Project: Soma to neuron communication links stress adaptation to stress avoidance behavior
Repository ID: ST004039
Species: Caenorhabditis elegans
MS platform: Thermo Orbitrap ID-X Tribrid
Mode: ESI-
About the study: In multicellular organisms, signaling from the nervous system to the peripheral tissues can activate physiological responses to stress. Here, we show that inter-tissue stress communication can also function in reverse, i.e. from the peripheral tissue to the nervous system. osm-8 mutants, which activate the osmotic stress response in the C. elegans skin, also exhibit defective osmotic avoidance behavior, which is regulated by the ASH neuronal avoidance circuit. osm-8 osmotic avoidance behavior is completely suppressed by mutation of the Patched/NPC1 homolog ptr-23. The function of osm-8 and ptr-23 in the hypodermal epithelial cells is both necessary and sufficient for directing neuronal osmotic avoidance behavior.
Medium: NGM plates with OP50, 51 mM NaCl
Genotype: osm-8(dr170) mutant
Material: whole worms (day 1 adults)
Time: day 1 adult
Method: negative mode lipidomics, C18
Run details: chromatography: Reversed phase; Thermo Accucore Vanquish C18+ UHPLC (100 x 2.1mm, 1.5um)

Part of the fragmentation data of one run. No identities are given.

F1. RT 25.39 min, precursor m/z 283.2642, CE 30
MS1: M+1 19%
283.2643:100 118.9692:1 119.9470:1

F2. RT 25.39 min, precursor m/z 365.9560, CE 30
283.2645:100 284.2692:23 119.9472:20 59.0140:15 143.9912:8 61.9882:6 74.9877:5

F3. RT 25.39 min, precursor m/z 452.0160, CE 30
121.0295:100 61.9885:21 206.0083:17 143.9920:11 59.0136:8

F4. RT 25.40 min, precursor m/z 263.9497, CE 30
186.6964:100 247.5546:80 143.7817:79 258.2196:76 144.5881:72

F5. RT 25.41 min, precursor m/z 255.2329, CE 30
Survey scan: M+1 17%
255.2329:100 255.2042:3 255.3039:1 255.1621:1 255.2870:1

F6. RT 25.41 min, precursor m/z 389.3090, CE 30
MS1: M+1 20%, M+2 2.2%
59.0138:100 143.9917:7

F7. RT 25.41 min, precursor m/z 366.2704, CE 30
121.0295:100 119.9469:64 284.2674:53 203.0333:45 61.9885:18 59.0140:14 178.0285:12 58.9688:10

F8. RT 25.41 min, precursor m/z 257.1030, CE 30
257.1039:100 196.8742:97

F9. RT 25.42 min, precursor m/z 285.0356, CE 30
121.0294:100 59.0139:22 203.0317:22 141.0166:10

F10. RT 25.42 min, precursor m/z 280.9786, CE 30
116.9723:100 254.0793:14

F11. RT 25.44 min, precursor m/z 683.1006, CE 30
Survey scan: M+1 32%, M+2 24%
274.1812:100 249.6378:90

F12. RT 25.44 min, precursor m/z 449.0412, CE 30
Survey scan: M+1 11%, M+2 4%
203.0323:100 121.0295:61 141.0173:45 284.2678:14

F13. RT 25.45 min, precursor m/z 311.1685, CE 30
311.1683:100 223.2076:54 61.9883:28 267.1975:23 195.1228:21 63.9914:18 113.0267:18

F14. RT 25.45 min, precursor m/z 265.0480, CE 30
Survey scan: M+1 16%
121.0294:100 130.3896:11 168.2467:11 150.6188:11 83.7713:10 204.1138:10 136.2302:9

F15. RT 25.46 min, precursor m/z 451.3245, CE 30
121.0295:100 206.0078:15 143.9919:10 146.9666:9 321.1112:9 141.0175:9 330.3474:8 167.1236:8 440.4068:7 374.7845:7

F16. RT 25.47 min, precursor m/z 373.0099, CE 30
61.9884:100 127.0017:59 141.0163:36 143.9911:33 59.0138:24 62.9090:21

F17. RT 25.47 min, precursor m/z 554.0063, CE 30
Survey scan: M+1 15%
143.9911:100 61.9883:25 248.2506:17 125.8491:17 84.0976:16

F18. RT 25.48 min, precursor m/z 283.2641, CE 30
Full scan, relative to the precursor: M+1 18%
283.2642:100 118.9695:1

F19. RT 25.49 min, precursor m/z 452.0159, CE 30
121.0293:100 206.0073:22 61.9883:21 141.0175:17 143.9911:13 122.0330:11 179.1256:11 424.2621:10 416.3457:10 304.6823:9

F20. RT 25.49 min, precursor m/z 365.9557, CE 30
283.2640:100 119.9467:27 284.2683:20 59.0138:12 283.3014:7 143.9921:6 183.9227:6 252.8539:5 283.2262:5 357.3546:5

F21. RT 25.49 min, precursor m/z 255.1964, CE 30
255.2328:100 255.2042:3

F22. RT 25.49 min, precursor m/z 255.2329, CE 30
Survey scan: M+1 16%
255.2329:100 255.2046:3 255.1617:1 255.3040:1

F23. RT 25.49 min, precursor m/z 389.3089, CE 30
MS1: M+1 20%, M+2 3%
59.0138:100 143.9911:8

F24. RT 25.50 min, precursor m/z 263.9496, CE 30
161.2179:100 57.6122:92 126.6750:91 82.5485:87

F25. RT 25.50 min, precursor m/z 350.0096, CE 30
121.0297:100 59.0138:46 56.7345:15 78.5807:14

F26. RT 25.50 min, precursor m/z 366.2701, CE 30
121.0295:100 119.9469:75 284.2679:65 203.0322:59 141.0167:21 61.9882:14 53.9081:13 116.1483:12

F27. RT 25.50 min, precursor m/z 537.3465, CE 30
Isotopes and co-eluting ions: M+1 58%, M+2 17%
146.9674:100 59.0139:92 104.1201:80 467.2427:73

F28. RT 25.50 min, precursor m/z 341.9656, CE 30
112.9852:100 61.9884:31 68.9962:24 291.1168:23 73.0618:20

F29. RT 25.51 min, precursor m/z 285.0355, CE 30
121.0294:100 203.0325:30 59.0138:18 141.0169:7

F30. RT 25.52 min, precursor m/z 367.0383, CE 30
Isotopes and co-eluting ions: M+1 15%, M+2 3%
121.0293:100 203.0322:48 284.2682:24 141.0173:14
